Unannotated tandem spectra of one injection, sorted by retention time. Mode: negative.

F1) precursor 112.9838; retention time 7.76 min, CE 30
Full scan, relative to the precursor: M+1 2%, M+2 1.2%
{"mz": [57.0326, 68.9938, 69.0327, 71.0120, 72.0067, 84.9888, 85.0275, 112.9839],
 "intensity": [0.032, 1.000, 0.324, 0.029, 0.026, 0.032, 0.196, 0.047]}

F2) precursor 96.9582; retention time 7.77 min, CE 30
{"mz": [78.9572, 96.9582],
 "intensity": [1.000, 0.215]}

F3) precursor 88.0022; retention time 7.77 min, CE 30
{"mz": [59.0119, 60.9913, 71.0122],
 "intensity": [0.030, 1.000, 0.052]}

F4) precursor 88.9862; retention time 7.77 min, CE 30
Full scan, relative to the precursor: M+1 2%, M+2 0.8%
{"mz": [60.9913, 70.0103, 87.0069, 88.9862],
 "intensity": [1.000, 0.028, 0.023, 0.593]}

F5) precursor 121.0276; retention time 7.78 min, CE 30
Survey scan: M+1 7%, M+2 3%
{"mz": [61.9865, 66.0330, 69.0187, 93.0326, 94.0280, 108.0197, 121.0276],
 "intensity": [0.012, 0.009, 0.007, 0.010, 0.149, 0.015, 1.000]}

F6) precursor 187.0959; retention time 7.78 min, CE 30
{"mz": [59.0121, 99.9239, 115.9189, 125.0953, 125.8713, 126.0988, 141.8663, 157.8614, 159.8771, 187.0956],
 "intensity": [0.061, 0.151, 0.087, 1.000, 0.204, 0.059, 0.334, 0.116, 0.213, 0.783]}

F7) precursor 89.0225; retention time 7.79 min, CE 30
{"mz": [59.0121, 60.9913, 71.0121, 87.0071, 89.0225],
 "intensity": [0.021, 0.675, 0.033, 0.021, 1.000]}

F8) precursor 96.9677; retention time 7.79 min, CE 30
{"mz": [78.9572, 96.9678],
 "intensity": [1.000, 0.182]}

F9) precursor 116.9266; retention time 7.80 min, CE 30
{"mz": [59.0121, 71.0484, 72.0071, 73.0277, 74.0229, 99.0069, 99.9239, 100.9240, 116.9267],
 "intensity": [0.029, 0.012, 0.019, 0.383, 0.036, 0.037, 0.144, 0.016, 1.000]}

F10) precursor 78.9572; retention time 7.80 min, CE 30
{"mz": [63.9607, 69.9304, 78.9572],
 "intensity": [0.019, 0.012, 1.000]}

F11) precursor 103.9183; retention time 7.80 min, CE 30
{"mz": [59.0120, 72.0072, 72.9913, 74.0228, 75.0069, 87.9235, 103.9183],
 "intensity": [0.047, 0.020, 0.149, 0.047, 0.127, 0.017, 1.000]}

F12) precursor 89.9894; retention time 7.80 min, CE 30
{"mz": [55.0609, 60.9913, 61.9946, 62.9955, 89.9896],
 "intensity": [0.085, 0.958, 1.000, 0.412, 0.703]}

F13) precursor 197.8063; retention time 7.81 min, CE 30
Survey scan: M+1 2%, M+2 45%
{"mz": [103.9183, 122.8922, 141.9109, 160.8403, 162.8374, 197.8064],
 "intensity": [0.078, 0.022, 0.031, 0.347, 0.956, 1.000]}

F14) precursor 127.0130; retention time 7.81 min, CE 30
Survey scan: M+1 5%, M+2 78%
{"mz": [63.9513, 68.9176, 82.0279, 84.0437, 85.0275, 86.0228, 116.1243, 119.1352, 127.0128],
 "intensity": [0.053, 0.141, 0.360, 0.129, 0.058, 0.073, 0.061, 0.063, 1.000]}

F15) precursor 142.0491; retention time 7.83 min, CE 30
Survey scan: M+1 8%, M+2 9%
{"mz": [69.0324, 85.0278, 99.0427, 114.0540, 142.0491],
 "intensity": [0.047, 0.053, 0.047, 0.075, 1.000]}

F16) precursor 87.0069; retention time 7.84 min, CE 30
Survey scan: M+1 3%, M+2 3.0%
{"mz": [59.0120, 61.7203, 69.1327, 77.0401, 81.8177, 87.0069],
 "intensity": [0.048, 0.016, 0.040, 0.017, 0.018, 1.000]}

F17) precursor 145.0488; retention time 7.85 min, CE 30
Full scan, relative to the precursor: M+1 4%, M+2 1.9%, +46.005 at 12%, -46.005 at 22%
{"mz": [59.0120, 83.0484, 99.0797, 101.0589, 101.9503, 102.0333, 102.0541, 115.9189, 128.0336, 145.0487],
 "intensity": [0.066, 0.929, 0.131, 1.000, 0.077, 0.415, 0.738, 0.082, 0.432, 0.519]}

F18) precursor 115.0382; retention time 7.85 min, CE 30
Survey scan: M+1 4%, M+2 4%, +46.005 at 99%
{"mz": [59.0121, 71.0486, 72.0435, 74.0231, 75.9632, 88.0384, 97.9292, 98.0229, 99.9240, 115.0382],
 "intensity": [0.799, 0.772, 0.680, 0.976, 0.090, 0.640, 0.218, 0.820, 1.000, 0.587]}

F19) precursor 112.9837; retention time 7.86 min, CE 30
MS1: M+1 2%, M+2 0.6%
{"mz": [57.0326, 68.9939, 69.0327, 71.0118, 84.9887, 85.0275, 112.9837],
 "intensity": [0.029, 1.000, 0.245, 0.026, 0.035, 0.199, 0.042]}

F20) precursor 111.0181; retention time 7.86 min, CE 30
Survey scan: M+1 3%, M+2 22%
{"mz": [55.0168, 67.0171, 67.0283, 68.0122, 111.0181],
 "intensity": [0.007, 0.029, 0.013, 0.013, 1.000]}

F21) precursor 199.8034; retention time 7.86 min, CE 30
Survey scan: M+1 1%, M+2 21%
{"mz": [88.9862, 103.9182, 110.9681, 124.8892, 139.1107, 143.9076, 156.1012, 162.8373, 164.8344, 199.8034],
 "intensity": [0.079, 0.075, 0.145, 0.020, 0.022, 0.026, 0.020, 0.677, 0.567, 1.000]}

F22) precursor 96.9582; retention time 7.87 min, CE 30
{"mz": [78.9572, 96.9582],
 "intensity": [1.000, 0.209]}

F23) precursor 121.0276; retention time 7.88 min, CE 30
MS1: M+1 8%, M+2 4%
{"mz": [61.9865, 66.0331, 69.0179, 93.0327, 94.0280, 108.0198, 121.0276],
 "intensity": [0.008, 0.011, 0.011, 0.009, 0.163, 0.012, 1.000]}

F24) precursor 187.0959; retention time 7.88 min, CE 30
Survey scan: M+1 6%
{"mz": [99.9239, 115.9188, 116.9265, 125.0953, 125.8713, 126.0988, 141.8663, 157.8613, 159.8772, 187.0958],
 "intensity": [0.152, 0.103, 0.066, 1.000, 0.244, 0.058, 0.372, 0.145, 0.229, 0.805]}

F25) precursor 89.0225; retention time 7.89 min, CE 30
{"mz": [59.0121, 60.9913, 71.0121, 87.0070, 89.0225],
 "intensity": [0.020, 0.647, 0.027, 0.025, 1.000]}

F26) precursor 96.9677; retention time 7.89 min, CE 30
{"mz": [78.9572, 96.9678],
 "intensity": [1.000, 0.184]}

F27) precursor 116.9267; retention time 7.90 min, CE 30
{"mz": [59.0121, 72.0073, 73.0277, 74.0230, 74.0309, 99.0069, 99.9239, 100.9242, 116.9267],
 "intensity": [0.023, 0.021, 0.494, 0.032, 0.017, 0.041, 0.136, 0.015, 1.000]}

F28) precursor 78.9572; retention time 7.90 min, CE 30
{"mz": [63.9609, 78.9572],
 "intensity": [0.024, 1.000]}

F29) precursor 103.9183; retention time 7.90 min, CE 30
{"mz": [59.0120, 72.0074, 72.9912, 74.0229, 75.0070, 83.9572, 87.9236, 103.9183],
 "intensity": [0.064, 0.014, 0.130, 0.051, 0.135, 0.012, 0.018, 1.000]}

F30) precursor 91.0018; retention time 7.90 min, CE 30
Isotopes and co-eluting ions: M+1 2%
{"mz": [60.9912, 62.9955],
 "intensity": [0.561, 1.000]}

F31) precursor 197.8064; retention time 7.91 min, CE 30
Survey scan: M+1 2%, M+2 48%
{"mz": [103.9183, 122.8923, 141.9106, 160.8403, 162.8373, 197.8064],
 "intensity": [0.072, 0.027, 0.034, 0.339, 0.847, 1.000]}

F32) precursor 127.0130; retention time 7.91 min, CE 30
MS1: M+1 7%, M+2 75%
{"mz": [65.0415, 68.9170, 82.0277, 84.0437, 127.0132],
 "intensity": [0.055, 0.247, 0.240, 0.085, 1.000]}

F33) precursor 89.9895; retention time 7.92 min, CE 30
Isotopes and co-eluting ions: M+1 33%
{"mz": [58.9327, 60.9913, 61.9946, 62.9953, 71.0265, 88.0103, 89.9895],
 "intensity": [0.079, 1.000, 0.738, 0.349, 0.097, 0.092, 0.701]}

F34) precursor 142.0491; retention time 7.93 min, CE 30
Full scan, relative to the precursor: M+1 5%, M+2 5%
{"mz": [99.0433, 100.0382, 114.0539, 142.0491],
 "intensity": [0.172, 0.059, 0.046, 1.000]}

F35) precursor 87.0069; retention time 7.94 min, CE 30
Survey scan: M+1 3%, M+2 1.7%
{"mz": [52.9096, 59.0121, 87.0069],
 "intensity": [0.014, 0.037, 1.000]}

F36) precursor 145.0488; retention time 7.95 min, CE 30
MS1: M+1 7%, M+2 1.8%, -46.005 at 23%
{"mz": [83.0484, 99.0795, 101.0590, 102.0329, 102.0544, 118.0285, 128.0330, 145.0492],
 "intensity": [0.852, 0.161, 1.000, 0.451, 0.536, 0.089, 0.164, 0.523]}

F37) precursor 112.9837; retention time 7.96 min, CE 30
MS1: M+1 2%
{"mz": [57.0326, 68.9939, 69.0329, 71.0120, 72.0074, 85.0277, 112.9844],
 "intensity": [0.025, 1.000, 0.289, 0.032, 0.020, 0.259, 0.024]}

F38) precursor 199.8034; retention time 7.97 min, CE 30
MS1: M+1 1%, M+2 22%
{"mz": [88.9862, 103.9184, 110.9681, 124.8892, 139.1109, 143.9078, 156.1011, 162.8374, 164.8344, 199.8035],
 "intensity": [0.069, 0.058, 0.118, 0.018, 0.023, 0.021, 0.020, 0.616, 0.581, 1.000]}

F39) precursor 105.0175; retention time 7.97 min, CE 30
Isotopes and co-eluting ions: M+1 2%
{"mz": [59.0120, 72.9913, 75.0070, 87.9234, 105.0174],
 "intensity": [0.138, 0.459, 0.381, 0.228, 1.000]}

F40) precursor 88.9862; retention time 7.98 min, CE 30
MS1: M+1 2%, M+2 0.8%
{"mz": [59.0120, 60.9913, 70.0100, 71.0121, 88.9862],
 "intensity": [0.027, 1.000, 0.033, 0.072, 0.580]}

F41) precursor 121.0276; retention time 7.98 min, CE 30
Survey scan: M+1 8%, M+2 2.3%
{"mz": [66.0330, 69.0192, 93.0327, 94.0280, 108.0197, 121.0276],
 "intensity": [0.010, 0.008, 0.008, 0.178, 0.009, 1.000]}

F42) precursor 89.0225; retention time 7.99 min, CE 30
{"mz": [59.0121, 60.9913, 71.0121, 87.0069, 89.0226],
 "intensity": [0.024, 0.631, 0.038, 0.024, 1.000]}

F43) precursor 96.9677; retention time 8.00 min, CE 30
{"mz": [78.9572, 96.9678],
 "intensity": [1.000, 0.174]}

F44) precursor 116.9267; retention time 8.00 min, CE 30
{"mz": [59.0122, 71.0483, 72.0073, 73.0277, 74.0228, 74.0309, 99.0070, 99.9239, 100.9240, 116.9267],
 "intensity": [0.020, 0.013, 0.023, 0.461, 0.035, 0.016, 0.046, 0.157, 0.018, 1.000]}

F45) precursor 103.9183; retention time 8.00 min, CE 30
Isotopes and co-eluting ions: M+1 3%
{"mz": [59.0120, 72.9912, 74.0230, 75.0070, 87.9233, 103.9183],
 "intensity": [0.062, 0.189, 0.024, 0.208, 0.019, 1.000]}

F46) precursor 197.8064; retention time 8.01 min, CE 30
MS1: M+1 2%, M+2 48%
{"mz": [103.9183, 122.8924, 141.9106, 160.8403, 162.8374, 197.8064],
 "intensity": [0.070, 0.021, 0.030, 0.309, 0.866, 1.000]}

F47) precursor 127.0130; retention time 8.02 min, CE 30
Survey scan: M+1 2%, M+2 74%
{"mz": [68.9146, 82.0279, 83.0486, 84.0435, 99.0072, 117.8775, 127.0129],
 "intensity": [0.276, 0.317, 0.088, 0.128, 0.060, 0.050, 1.000]}

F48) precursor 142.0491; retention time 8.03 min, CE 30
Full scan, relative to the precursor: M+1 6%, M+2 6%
{"mz": [93.0277, 99.0433, 104.8841, 114.0536, 142.0490],
 "intensity": [0.044, 0.094, 0.046, 0.067, 1.000]}

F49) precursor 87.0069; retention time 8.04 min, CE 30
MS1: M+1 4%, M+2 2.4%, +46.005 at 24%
{"mz": [59.0120, 65.1364, 69.1318, 87.0069],
 "intensity": [0.038, 0.022, 0.027, 1.000]}

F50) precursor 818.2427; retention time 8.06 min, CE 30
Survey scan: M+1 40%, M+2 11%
{"mz": [135.0293, 150.0403, 267.0724, 268.0757, 282.0831, 283.0861],
 "intensity": [0.144, 0.192, 1.000, 0.067, 0.557, 0.038]}

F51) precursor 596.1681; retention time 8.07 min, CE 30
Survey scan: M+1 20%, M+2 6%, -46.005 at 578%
{"mz": [67.0796, 78.9571, 85.9857, 96.9676, 134.0451, 150.0405, 195.0036, 210.0866, 267.0721, 328.0441],
 "intensity": [0.060, 0.416, 0.064, 0.070, 0.452, 0.149, 0.070, 0.065, 0.096, 1.000]}

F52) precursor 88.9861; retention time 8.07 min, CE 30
{"mz": [60.9914, 71.0120, 87.0068, 88.9862],
 "intensity": [1.000, 0.096, 0.077, 0.510]}

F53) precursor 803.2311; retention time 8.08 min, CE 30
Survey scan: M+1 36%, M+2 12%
{"mz": [135.0293, 267.0723, 268.0754],
 "intensity": [0.201, 1.000, 0.084]}

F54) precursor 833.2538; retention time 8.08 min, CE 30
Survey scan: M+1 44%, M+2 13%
{"mz": [135.0293, 150.0403, 267.0723, 268.0751, 282.0831, 283.0880],
 "intensity": [0.055, 0.375, 0.333, 0.025, 1.000, 0.055]}

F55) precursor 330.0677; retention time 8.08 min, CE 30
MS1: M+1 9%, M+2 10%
{"mz": [61.9866, 114.0541, 115.0018, 126.0178, 128.0332, 184.1074, 185.0553, 214.1545, 226.1181, 300.1188],
 "intensity": [1.000, 0.075, 0.033, 0.061, 0.068, 0.041, 0.045, 0.074, 0.042, 0.188]}

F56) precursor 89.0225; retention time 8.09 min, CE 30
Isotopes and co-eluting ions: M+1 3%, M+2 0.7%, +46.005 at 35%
{"mz": [59.0120, 60.9913, 71.0120, 87.0069, 89.0225],
 "intensity": [0.017, 0.139, 0.033, 0.024, 1.000]}

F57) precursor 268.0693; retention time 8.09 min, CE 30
{"mz": [135.0294, 136.0336, 137.0344],
 "intensity": [1.000, 0.814, 0.037]}

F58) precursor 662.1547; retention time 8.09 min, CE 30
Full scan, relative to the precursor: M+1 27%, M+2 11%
{"mz": [78.9572, 96.9678, 128.0334, 275.1060, 277.1214, 309.0936, 357.0877, 389.0598, 564.1776, 662.1549],
 "intensity": [1.000, 0.194, 0.098, 0.152, 0.069, 0.322, 0.361, 0.542, 0.088, 0.982]}

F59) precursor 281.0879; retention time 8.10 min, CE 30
{"mz": [133.0137, 135.0295, 150.0403, 281.0880],
 "intensity": [0.046, 0.076, 1.000, 0.159]}

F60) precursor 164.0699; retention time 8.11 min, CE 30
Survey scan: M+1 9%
{"mz": [72.0073, 147.0433, 148.0467, 164.0699],
 "intensity": [0.288, 1.000, 0.087, 0.774]}

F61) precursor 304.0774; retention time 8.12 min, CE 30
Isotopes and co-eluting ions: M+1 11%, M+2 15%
{"mz": [61.9866, 78.9571, 125.0338, 126.0373, 128.0333, 267.0730],
 "intensity": [1.000, 0.049, 0.213, 0.154, 0.057, 0.021]}

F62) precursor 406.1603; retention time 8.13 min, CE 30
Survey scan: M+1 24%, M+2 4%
{"mz": [72.0072, 78.9572, 96.9678, 138.9783, 147.0433, 164.0700, 165.0735, 241.0814],
 "intensity": [0.031, 0.088, 0.302, 0.028, 0.151, 1.000, 0.067, 0.021]}

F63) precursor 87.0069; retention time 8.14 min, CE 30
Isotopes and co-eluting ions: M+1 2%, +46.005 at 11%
{"mz": [59.0121, 73.8990, 77.0784, 83.0305, 87.0069],
 "intensity": [0.038, 0.017, 0.018, 0.016, 1.000]}

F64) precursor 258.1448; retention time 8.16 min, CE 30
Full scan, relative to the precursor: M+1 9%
{"mz": [88.0386, 96.9677, 128.0334, 130.0855, 143.1172, 196.1439, 197.1280, 216.0317, 241.1182, 258.1447],
 "intensity": [0.091, 0.078, 0.058, 0.803, 0.072, 0.109, 0.182, 0.044, 0.148, 1.000]}

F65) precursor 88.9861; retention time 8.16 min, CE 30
{"mz": [59.0119, 60.9913, 68.0073, 68.0115, 71.0120, 87.0069, 88.9862],
 "intensity": [0.171, 1.000, 0.211, 0.193, 0.260, 0.243, 0.465]}

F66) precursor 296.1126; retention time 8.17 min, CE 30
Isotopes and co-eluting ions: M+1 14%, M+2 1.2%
{"mz": [72.0073, 101.0225, 144.0800, 147.0433, 149.0590, 164.0699, 165.0735, 174.0904, 206.0807, 236.0915],
 "intensity": [0.026, 0.176, 0.126, 0.129, 0.043, 1.000, 0.067, 0.042, 0.212, 0.026]}

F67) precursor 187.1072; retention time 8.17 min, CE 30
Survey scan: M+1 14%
{"mz": [59.0122, 73.0389, 99.9236, 125.0953, 130.0855, 131.0890, 143.0696, 143.1171, 144.1209, 187.1080],
 "intensity": [0.027, 0.258, 0.023, 0.256, 0.905, 0.044, 0.022, 0.620, 0.039, 1.000]}

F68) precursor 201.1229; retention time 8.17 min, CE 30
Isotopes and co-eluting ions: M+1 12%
{"mz": [59.0119, 87.0545, 130.0855, 131.0889, 139.1110, 140.1061, 157.1328, 158.1367, 201.1231],
 "intensity": [0.014, 0.057, 0.212, 0.014, 0.012, 0.015, 0.433, 0.024, 1.000]}

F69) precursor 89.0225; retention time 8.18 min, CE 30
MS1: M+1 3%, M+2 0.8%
{"mz": [59.0121, 60.9913, 71.0120, 87.0069, 89.0225],
 "intensity": [0.018, 0.091, 0.032, 0.020, 1.000]}

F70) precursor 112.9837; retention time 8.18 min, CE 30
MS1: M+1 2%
{"mz": [52.0175, 68.9938, 69.0328, 70.0279, 71.0119, 71.0231, 72.0071, 85.0277, 86.0228, 96.0073],
 "intensity": [0.025, 1.000, 0.162, 0.022, 0.062, 0.024, 0.070, 0.138, 0.141, 0.178]}

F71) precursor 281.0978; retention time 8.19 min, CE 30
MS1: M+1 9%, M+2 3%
{"mz": [61.9866, 88.0382, 133.0137, 150.0403, 218.1015],
 "intensity": [1.000, 0.025, 0.027, 0.582, 0.049]}

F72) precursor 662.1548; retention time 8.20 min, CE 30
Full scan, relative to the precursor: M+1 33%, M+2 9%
{"mz": [78.9572, 96.9677, 128.0332, 275.1055, 309.0938, 357.0871, 389.0599, 564.1760, 644.1439, 662.1546],
 "intensity": [1.000, 0.245, 0.101, 0.157, 0.364, 0.424, 0.589, 0.100, 0.076, 0.994]}

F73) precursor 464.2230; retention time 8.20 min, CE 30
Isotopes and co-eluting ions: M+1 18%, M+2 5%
{"mz": [67.9671, 113.0336, 130.0855, 183.1123, 210.0756, 218.1013, 227.1024, 228.1055, 245.1127, 306.0749],
 "intensity": [0.175, 0.079, 0.714, 0.130, 0.181, 0.064, 1.000, 0.065, 0.428, 0.031]}

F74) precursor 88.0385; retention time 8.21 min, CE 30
{"mz": [59.0119, 60.9913, 71.0121, 88.0385],
 "intensity": [0.315, 1.000, 0.230, 0.563]}

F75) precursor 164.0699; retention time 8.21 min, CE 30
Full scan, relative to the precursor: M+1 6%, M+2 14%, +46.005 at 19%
{"mz": [72.0073, 78.9572, 96.9677, 120.0438, 121.0274, 136.0387, 137.0338, 147.0433, 148.0467, 164.0699],
 "intensity": [0.260, 0.116, 0.122, 0.064, 0.044, 0.070, 0.054, 1.000, 0.079, 0.776]}

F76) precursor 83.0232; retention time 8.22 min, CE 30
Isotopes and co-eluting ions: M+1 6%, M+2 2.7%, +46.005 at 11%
{"mz": [66.9571, 67.8963, 83.0232],
 "intensity": [0.006, 0.044, 1.000]}

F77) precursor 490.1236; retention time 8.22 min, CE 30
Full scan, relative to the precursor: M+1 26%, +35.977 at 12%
{"mz": [78.9572, 103.9183, 129.9214, 148.9399, 160.0246, 210.9998, 241.0027, 271.0137, 272.0194, 490.1241],
 "intensity": [0.045, 0.040, 0.305, 0.043, 0.058, 0.048, 0.081, 1.000, 0.139, 0.043]}

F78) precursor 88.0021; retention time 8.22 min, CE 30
{"mz": [59.0121, 60.0072, 60.9913, 70.0459, 71.0120, 72.9913, 88.0021],
 "intensity": [0.397, 0.026, 1.000, 0.023, 0.452, 0.049, 0.376]}

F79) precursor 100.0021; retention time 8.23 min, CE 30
{"mz": [57.0329, 59.0121, 65.0704, 72.9913, 73.0275, 73.9944, 100.0021],
 "intensity": [0.344, 0.025, 0.022, 1.000, 0.152, 0.033, 0.901]}

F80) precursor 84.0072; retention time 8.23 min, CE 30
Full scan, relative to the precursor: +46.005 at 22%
{"mz": [57.0327, 57.9916, 68.9543, 84.0073],
 "intensity": [0.265, 1.000, 0.251, 0.506]}

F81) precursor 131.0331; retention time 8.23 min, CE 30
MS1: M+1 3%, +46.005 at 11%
{"mz": [69.0328, 87.0433, 88.0467, 113.0225, 131.0333],
 "intensity": [0.026, 1.000, 0.045, 0.066, 0.275]}

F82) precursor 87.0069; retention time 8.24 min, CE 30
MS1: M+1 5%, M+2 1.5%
{"mz": [54.5327, 59.0119, 68.2766, 68.2806, 69.8329, 74.6233, 87.0069],
 "intensity": [0.024, 0.114, 0.100, 0.117, 0.024, 0.027, 1.000]}

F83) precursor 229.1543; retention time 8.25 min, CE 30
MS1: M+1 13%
{"mz": [114.0904, 115.0857, 116.0697, 130.0855, 131.0891, 185.1643, 186.1678, 229.1545],
 "intensity": [0.007, 0.031, 0.010, 0.211, 0.013, 0.278, 0.025, 1.000]}

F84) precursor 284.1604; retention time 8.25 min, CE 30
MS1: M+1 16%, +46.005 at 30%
{"mz": [114.0542, 125.0701, 130.0855, 153.0652, 169.0964, 183.1486, 227.1386, 240.1702, 267.0975, 284.1603],
 "intensity": [0.242, 0.029, 0.374, 0.056, 0.103, 0.293, 0.181, 0.123, 0.204, 1.000]}

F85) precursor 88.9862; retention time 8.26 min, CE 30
{"mz": [59.0119, 60.9913, 68.9658, 71.0121, 87.0069, 88.9861],
 "intensity": [0.447, 1.000, 0.575, 0.789, 0.697, 0.647]}

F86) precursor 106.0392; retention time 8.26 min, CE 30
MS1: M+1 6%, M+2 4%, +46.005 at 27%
{"mz": [59.9847, 64.0048, 64.0176, 65.0127, 65.9967, 79.0281, 103.9183, 106.0392],
 "intensity": [0.006, 0.055, 0.098, 0.286, 0.205, 0.006, 0.009, 1.000]}

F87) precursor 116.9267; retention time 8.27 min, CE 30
{"mz": [59.0121, 71.0485, 72.0072, 73.0277, 74.0229, 87.0433, 99.0069, 99.9239, 100.9241, 116.9267],
 "intensity": [0.039, 0.020, 0.015, 0.326, 0.024, 0.037, 0.027, 0.137, 0.016, 1.000]}

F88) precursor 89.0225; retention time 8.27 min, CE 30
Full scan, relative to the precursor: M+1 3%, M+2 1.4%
{"mz": [59.0120, 60.9914, 71.0119, 87.0069, 89.0225],
 "intensity": [0.013, 0.084, 0.037, 0.013, 1.000]}

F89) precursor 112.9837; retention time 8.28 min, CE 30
{"mz": [58.0280, 68.9939, 69.0328, 71.0118, 71.0232, 72.0072, 85.0277, 86.0230, 96.0072, 112.9836],
 "intensity": [0.027, 1.000, 0.109, 0.049, 0.055, 0.064, 0.146, 0.095, 0.121, 0.070]}

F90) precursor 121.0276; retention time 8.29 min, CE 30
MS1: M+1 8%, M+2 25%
{"mz": [65.9966, 66.0330, 67.0282, 79.0283, 82.0154, 94.0280, 95.0233, 108.0198, 121.0276],
 "intensity": [0.008, 0.012, 0.010, 0.015, 0.017, 0.165, 0.009, 0.009, 1.000]}

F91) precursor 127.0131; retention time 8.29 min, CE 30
{"mz": [57.9852, 82.0280, 83.0483, 84.0434, 85.0388, 86.0228, 99.0070, 127.0132],
 "intensity": [0.046, 0.412, 0.109, 0.102, 0.259, 0.077, 0.056, 1.000]}

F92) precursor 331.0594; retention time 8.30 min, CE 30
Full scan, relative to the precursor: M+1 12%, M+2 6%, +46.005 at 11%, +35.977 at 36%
{"mz": [57.9739, 78.9572, 96.9677, 203.0811],
 "intensity": [1.000, 0.037, 0.102, 0.029]}

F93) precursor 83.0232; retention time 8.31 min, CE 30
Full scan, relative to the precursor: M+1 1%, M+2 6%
{"mz": [66.9574, 68.7616, 83.0232],
 "intensity": [0.012, 0.011, 1.000]}

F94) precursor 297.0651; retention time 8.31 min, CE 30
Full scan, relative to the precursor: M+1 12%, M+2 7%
{"mz": [135.0294, 136.0337, 297.0648],
 "intensity": [1.000, 0.034, 0.418]}

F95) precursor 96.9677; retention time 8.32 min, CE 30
{"mz": [78.9572, 96.9678],
 "intensity": [1.000, 0.195]}

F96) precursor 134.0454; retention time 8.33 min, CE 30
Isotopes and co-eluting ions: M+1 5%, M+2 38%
{"mz": [65.0128, 65.9966, 92.0235, 107.0344, 134.0453],
 "intensity": [0.019, 0.011, 0.170, 0.198, 1.000]}

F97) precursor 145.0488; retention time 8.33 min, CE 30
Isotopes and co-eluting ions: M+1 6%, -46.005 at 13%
{"mz": [81.0326, 83.0484, 84.0516, 101.0589, 102.0330, 102.0541, 102.0613, 118.0388, 127.0381, 145.0488],
 "intensity": [0.077, 0.981, 0.054, 1.000, 0.062, 0.062, 0.072, 0.055, 0.041, 0.413]}

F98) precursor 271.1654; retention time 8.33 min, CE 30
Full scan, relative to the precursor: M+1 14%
{"mz": [99.9236, 116.0490, 128.0335, 129.9214, 142.0645, 143.0443, 159.0910, 203.0810, 204.0854, 225.0633],
 "intensity": [0.028, 0.127, 0.029, 0.088, 0.021, 0.079, 0.072, 1.000, 0.090, 0.292]}

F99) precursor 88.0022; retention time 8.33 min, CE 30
{"mz": [59.0120, 60.9913, 71.0120, 88.0021],
 "intensity": [0.931, 0.945, 1.000, 0.945]}

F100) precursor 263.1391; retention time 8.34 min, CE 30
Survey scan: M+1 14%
{"mz": [91.0534, 115.0858, 116.0891, 147.0432, 164.0698, 219.1491, 263.1391],
 "intensity": [0.055, 0.686, 0.024, 0.174, 0.112, 0.071, 1.000]}

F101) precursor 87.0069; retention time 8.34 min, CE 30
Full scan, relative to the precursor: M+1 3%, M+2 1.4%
{"mz": [56.9512, 59.0121, 70.0128, 78.0883, 87.0069],
 "intensity": [0.017, 0.040, 0.039, 0.017, 1.000]}

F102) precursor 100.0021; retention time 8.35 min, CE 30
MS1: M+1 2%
{"mz": [55.0171, 57.0329, 58.0279, 59.0119, 71.0119, 72.9913, 73.0277, 83.0121, 100.0021],
 "intensity": [0.034, 0.349, 0.028, 0.120, 0.049, 0.931, 0.228, 0.031, 1.000]}

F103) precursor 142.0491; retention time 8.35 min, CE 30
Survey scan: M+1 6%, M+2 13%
{"mz": [71.0482, 99.0430, 114.0542, 142.0491],
 "intensity": [0.063, 0.104, 0.091, 1.000]}

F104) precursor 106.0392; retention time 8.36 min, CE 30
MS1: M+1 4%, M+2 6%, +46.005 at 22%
{"mz": [64.0050, 64.0175, 65.0127, 65.9968, 79.0282, 87.9233, 106.0392],
 "intensity": [0.037, 0.101, 0.288, 0.163, 0.022, 0.007, 1.000]}

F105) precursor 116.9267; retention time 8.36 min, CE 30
{"mz": [59.0121, 71.0483, 72.0072, 73.0277, 74.0230, 90.0079, 99.0070, 99.9239, 100.9241, 116.9266],
 "intensity": [0.018, 0.011, 0.013, 0.289, 0.023, 0.014, 0.028, 0.145, 0.018, 1.000]}

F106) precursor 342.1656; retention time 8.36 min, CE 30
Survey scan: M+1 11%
{"mz": [58.0281, 114.0541, 138.0543, 168.0648, 197.0913, 226.1546, 227.1026, 268.1656, 312.1568, 342.1654],
 "intensity": [0.047, 1.000, 0.069, 0.291, 0.055, 0.094, 0.150, 0.099, 0.039, 0.366]}

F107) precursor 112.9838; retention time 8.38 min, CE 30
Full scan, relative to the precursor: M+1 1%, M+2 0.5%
{"mz": [68.9940, 69.0328, 71.0231, 72.0072, 85.0278, 86.0228, 96.0073, 112.9837],
 "intensity": [1.000, 0.075, 0.044, 0.052, 0.080, 0.063, 0.073, 0.048]}

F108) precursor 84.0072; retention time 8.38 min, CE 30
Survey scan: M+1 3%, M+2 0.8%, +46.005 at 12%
{"mz": [53.9251, 55.0171, 57.0329, 57.9916, 59.0655, 68.9545, 84.0072],
 "intensity": [0.143, 0.183, 0.155, 1.000, 0.125, 0.271, 0.812]}

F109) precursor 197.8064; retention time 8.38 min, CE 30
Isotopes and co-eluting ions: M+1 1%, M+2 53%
{"mz": [61.9866, 74.0229, 103.9183, 122.8924, 141.9107, 155.1060, 160.8403, 162.8373, 169.9058, 197.8064],
 "intensity": [0.035, 0.063, 0.128, 0.030, 0.062, 0.027, 0.315, 0.863, 0.035, 1.000]}

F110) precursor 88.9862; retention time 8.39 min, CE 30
{"mz": [59.0121, 60.9913, 71.0120, 87.0069, 88.9861],
 "intensity": [0.672, 0.944, 1.000, 0.647, 0.613]}

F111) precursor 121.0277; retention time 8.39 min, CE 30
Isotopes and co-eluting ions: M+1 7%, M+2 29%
{"mz": [61.9865, 65.9967, 66.0330, 67.0283, 79.0282, 82.0154, 94.0279, 95.0231, 108.0197, 121.0276],
 "intensity": [0.009, 0.010, 0.012, 0.010, 0.015, 0.012, 0.160, 0.010, 0.013, 1.000]}

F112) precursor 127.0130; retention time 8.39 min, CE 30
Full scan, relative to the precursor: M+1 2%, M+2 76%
{"mz": [70.1032, 77.9818, 82.0280, 84.0436, 85.0388, 86.0229, 98.0233, 110.0226, 127.0129],
 "intensity": [0.120, 0.059, 0.287, 0.287, 0.407, 0.276, 0.090, 0.111, 1.000]}

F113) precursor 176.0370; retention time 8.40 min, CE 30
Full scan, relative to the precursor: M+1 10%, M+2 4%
{"mz": [70.0279, 84.0436, 98.0229, 99.0259, 128.0334, 129.0370, 132.0468, 176.0369],
 "intensity": [0.040, 0.364, 1.000, 0.025, 0.951, 0.039, 0.054, 0.731]}

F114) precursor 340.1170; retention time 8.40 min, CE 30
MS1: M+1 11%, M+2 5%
{"mz": [61.9866],
 "intensity": [1.000]}

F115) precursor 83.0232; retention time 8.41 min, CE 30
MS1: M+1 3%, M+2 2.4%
{"mz": [66.9572, 83.0232],
 "intensity": [0.008, 1.000]}

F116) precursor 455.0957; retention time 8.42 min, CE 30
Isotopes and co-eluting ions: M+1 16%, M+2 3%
{"mz": [78.9572, 96.9677, 138.9783, 198.9997, 212.0815, 213.0155, 241.0716, 255.0874, 455.0954],
 "intensity": [0.493, 1.000, 0.041, 0.159, 0.034, 0.146, 0.066, 0.100, 0.385]}

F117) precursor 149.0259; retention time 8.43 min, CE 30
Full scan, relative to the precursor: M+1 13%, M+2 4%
{"mz": [57.0327, 101.0224, 107.0232, 108.0550, 121.0273, 122.0340, 123.0177, 134.0219, 149.0252],
 "intensity": [0.054, 0.219, 0.046, 0.043, 0.351, 0.059, 0.042, 0.044, 1.000]}

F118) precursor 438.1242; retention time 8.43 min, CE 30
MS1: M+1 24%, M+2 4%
{"mz": [61.9866, 96.9678, 143.0445, 160.8405, 306.0753],
 "intensity": [1.000, 0.028, 0.026, 0.022, 0.033]}

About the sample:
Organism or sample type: Homo sapiens
Sample: strain: RKO; time: 72 h pyruvate deprivation; treatment: nicotinamide 10 mM for 6 h, then pyruvate deprivation; method: negative mode, HSS T3 reversed phase; genotype: wild type (negative control shRNA); material: colorectal cancer cells
Dataset: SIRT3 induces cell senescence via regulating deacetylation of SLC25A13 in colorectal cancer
